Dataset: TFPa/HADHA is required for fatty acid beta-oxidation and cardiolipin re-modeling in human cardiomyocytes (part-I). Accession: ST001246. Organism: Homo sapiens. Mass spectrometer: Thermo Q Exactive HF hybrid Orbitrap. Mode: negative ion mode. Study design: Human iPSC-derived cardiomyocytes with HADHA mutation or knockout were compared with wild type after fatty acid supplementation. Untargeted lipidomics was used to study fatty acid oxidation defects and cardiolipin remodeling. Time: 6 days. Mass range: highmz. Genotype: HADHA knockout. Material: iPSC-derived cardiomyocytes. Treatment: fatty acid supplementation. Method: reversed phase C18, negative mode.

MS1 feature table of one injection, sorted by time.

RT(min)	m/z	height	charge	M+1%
6.26	1586.261	3.0e4	-	-
6.27	1237.763	4.6e4	1	78
6.28	1511.161	2.3e4	-	-
6.30	1568.127	1.8e4	-	-
6.30	1596.132	6.3e4	1	93
6.30	1642.120	3.2e4	1	129
6.30	1654.124	1.7e4	1	85
6.31	1572.133	1.2e5	1	92
6.31	1536.160	1.2e5	1	33
6.31	1553.175	4.9e4	-	-
6.31	1663.143	4.4e4	1	107
6.31	1570.115	4.2e4	-	-
6.31	1656.127	3.8e4	1	100
6.31	1615.093	3.5e4	1	90
6.31	1620.128	3.0e4	1	99
6.31	1590.101	2.6e4	-	-
6.31	1568.108	2.5e4	-	-
6.31	1632.197	1.7e4	1	145
6.31	1648.124	1.9e4	-	-
6.31	1678.106	1.7e4	-	-
6.32	1644.129	2.4e4	-	-
6.32	1217.789	8.2e4	1	36
6.32	1638.108	7.6e4	1	122
6.32	1636.123	6.7e4	1	101
6.32	1498.125	6.1e4	1	94
6.32	1612.079	5.5e4	1	104
6.32	1662.142	5.0e4	-	-
6.32	1571.118	4.1e4	-	-
6.32	1630.106	4.1e4	1	114
6.32	1617.115	3.8e4	1	80
6.32	1425.115	3.6e4	1	95
6.32	1538.155	2.9e4	-	-
6.32	1591.104	2.9e4	1	54
6.32	1622.115	2.7e4	1	105
6.32	1595.122	2.5e4	-	-
6.32	1712.108	2.2e4	1	83
6.32	1512.144	2.1e4	1	79
6.32	1287.861	2.1e4	-	-
6.32	1659.112	1.9e4	-	-
6.32	1606.189	1.8e4	-	-
6.32	1588.068	1.8e4	1	78
6.32	1704.113	1.8e4	1	80
6.32	1649.125	1.7e4	-	-
6.32	1347.894	1.7e4	-	-
6.32	1679.107	1.7e4	1	100
6.33	1399.095	2.6e4	1	118
6.33	1569.115	2.3e4	-	-
6.34	1539.159	1.8e4	-	-
6.34	1608.190	4.6e4	-	-
6.35	1584.159	6.0e4	1	77
6.35	1914.362	5.7e4	1	48
6.35	1610.105	1.9e4	1	90
6.35	1586.061	1.7e4	-	-
6.35	1912.355	8.3e4	-	-
6.35	1741.288	1.8e4	-	-
6.36	1519.193	2.4e4	-	-
6.36	1587.061	1.7e4	-	-
6.36	1886.339	1.3e5	1	109
6.36	1317.120	1.2e5	1	99
6.36	1913.358	9.6e4	-	-
6.36	1343.135	7.8e4	1	99
6.36	1618.218	6.2e4	1	110
6.36	1291.863	5.8e4	1	79
6.36	1609.194	4.4e4	1	76
6.36	1969.346	3.0e4	1	63
6.36	1568.138	2.9e4	1	92
6.36	1520.128	2.9e4	1	101
6.36	1542.112	2.3e4	1	109
6.36	1740.283	1.9e4	-	-
6.36	1595.198	1.9e4	-	-
6.36	1650.167	1.8e4	-	-
6.36	1514.195	1.7e4	-	-
6.36	1586.165	2.7e4	1	60
6.36	1592.206	7.5e4	1	108
6.36	1518.191	2.8e4	-	-
6.36	1677.195	1.8e4	-	-
6.36	1968.336	1.7e4	-	-
6.36	1715.275	1.7e4	-	-
6.37	1860.326	2.6e4	1	123
6.37	1676.203	2.1e4	-	-
6.37	1611.215	1.8e4	1	71
6.37	1274.799	1.1e5	1	70
6.37	1260.783	7.3e4	-	-
6.37	1262.786	2.4e4	-	-
6.37	1905.354	2.0e4	-	-
6.37	1293.869	1.9e4	-	-
6.37	1940.411	1.8e4	1	99
6.38	1214.777	5.7e4	-	-
6.38	1250.751	2.1e4	1	110
6.38	1261.784	5.2e4	-	-
6.38	1342.787	1.7e4	-	-
6.39	1296.782	1.9e4	-	-
6.39	1450.161	5.1e4	1	101
6.39	1478.093	4.5e4	1	91
6.39	1234.767	3.8e4	1	70
6.39	1544.206	3.8e4	1	68
6.39	1904.353	1.8e4	-	-
6.40	1248.782	4.9e4	1	64
6.40	1504.107	4.1e4	-	-
6.40	1542.193	4.0e4	1	99
